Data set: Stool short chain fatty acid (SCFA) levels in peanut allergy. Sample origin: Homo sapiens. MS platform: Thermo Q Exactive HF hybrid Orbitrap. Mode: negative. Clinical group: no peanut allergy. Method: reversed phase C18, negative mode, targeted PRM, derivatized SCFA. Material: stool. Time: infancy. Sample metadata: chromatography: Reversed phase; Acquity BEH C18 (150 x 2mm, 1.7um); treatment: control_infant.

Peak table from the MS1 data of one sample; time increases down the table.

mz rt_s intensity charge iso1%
231.3311 493 1.8e4 - -
458.1439 493 1.8e4 - -
288.9919 493 1.6e4 - -
198.9224 493 1.6e4 - -
343.8676 493 1.3e4 - -
366.0867 493 3.2e4 - -
300.9026 493 2.2e4 - -
212.9954 493 1.7e4 - -
184.8893 493 1.3e4 - -
368.0838 493 1.3e4 - -
446.9067 493 1.3e4 - -
230.7664 493 2.7e4 - -
224.9956 493 1.6e4 - -
196.9215 493 1.4e4 - -
376.1158 493 1.2e4 - -
287.9060 493 1.1e4 - -
174.9145 493 1.1e4 - -
243.9471 493 7.8e3 - -
250.1451 494 1.3e4 - -
219.0085 494 1.1e4 - -
429.8603 494 5.6e3 - -
302.8994 494 1.0e4 - -
211.9181 494 7.4e3 - -
154.9898 494 6.6e3 - -
208.9840 494 6.0e3 - -
234.7616 494 2.1e4 - -
156.8941 494 1.1e4 - -
187.0383 494 9.5e3 - -
202.9935 494 6.9e3 - -
209.9208 494 1.5e4 - -
279.9550 494 1.2e4 - -
308.9166 494 1.1e4 - -
170.9868 494 1.0e4 - -
185.0063 494 9.4e3 - -
225.9156 494 9.0e3 - -
316.9870 494 6.5e3 - -
327.0479 494 6.4e3 - -
196.9840 495 1.3e4 - -
241.8922 495 1.6e4 - -
160.8413 495 1.4e4 - -
187.8732 495 1.4e4 - -
325.8626 495 1.3e4 - -
286.9126 495 7.6e3 - -
229.9373 495 5.5e3 - -
224.9213 495 9.9e3 - -
182.9768 495 6.1e3 - -
337.0135 495 6.0e3 - -
305.9183 495 5.8e3 - -
160.9148 495 5.7e3 - -
282.9500 496 1.1e4 - -
179.0345 496 6.2e3 - -
251.8638 496 1.7e4 - -
445.0324 496 8.9e3 - -
399.9205 496 6.3e3 - -
331.9526 496 5.9e3 - -
195.8105 496 2.8e4 - -
259.8165 496 2.2e4 - -
235.9905 496 1.6e4 - -
313.0322 496 9.5e3 - -
171.1021 496 7.6e3 - -
184.8950 496 7.2e3 - -
311.8754 496 5.7e3 - -
267.8484 497 3.0e4 - -
228.1605 497 2.8e4 - -
186.9984 497 5.8e3 - -
219.8454 497 1.3e4 - -
356.8312 497 8.4e3 - -
221.8424 497 8.3e3 - -
325.9016 497 6.7e3 - -
175.9681 497 6.6e3 - -
247.0201 497 5.6e3 - -
283.9473 497 7.0e3 - -
211.8306 497 7.0e3 - -
206.8400 497 6.6e3 - -
212.9107 497 6.4e3 - -
299.0268 498 1.3e4 - -
162.8384 498 1.3e4 - -
154.9275 498 1.0e4 - -
363.0432 498 7.4e3 - -
364.8783 498 6.7e3 - -
333.8987 498 7.7e3 - -
177.0399 498 6.9e3 - -
174.8285 498 5.9e3 - -
369.0197 498 5.8e3 - -
269.8454 498 8.5e3 - -
330.8997 498 6.9e3 - -
324.8592 498 5.5e3 - -
174.9970 498 6.3e3 - -
226.9005 498 6.1e3 - -
278.9903 498 6.1e3 - -
170.9862 499 7.2e3 - -
255.8579 499 6.8e3 - -
162.9981 499 6.7e3 - -
326.1882 499 5.8e3 - -
307.1417 499 3.2e4 - -
253.8609 499 1.9e4 - -
219.8625 499 1.3e4 - -
275.9064 499 6.6e3 - -
265.8868 499 6.6e3 - -
200.9193 499 6.5e3 - -
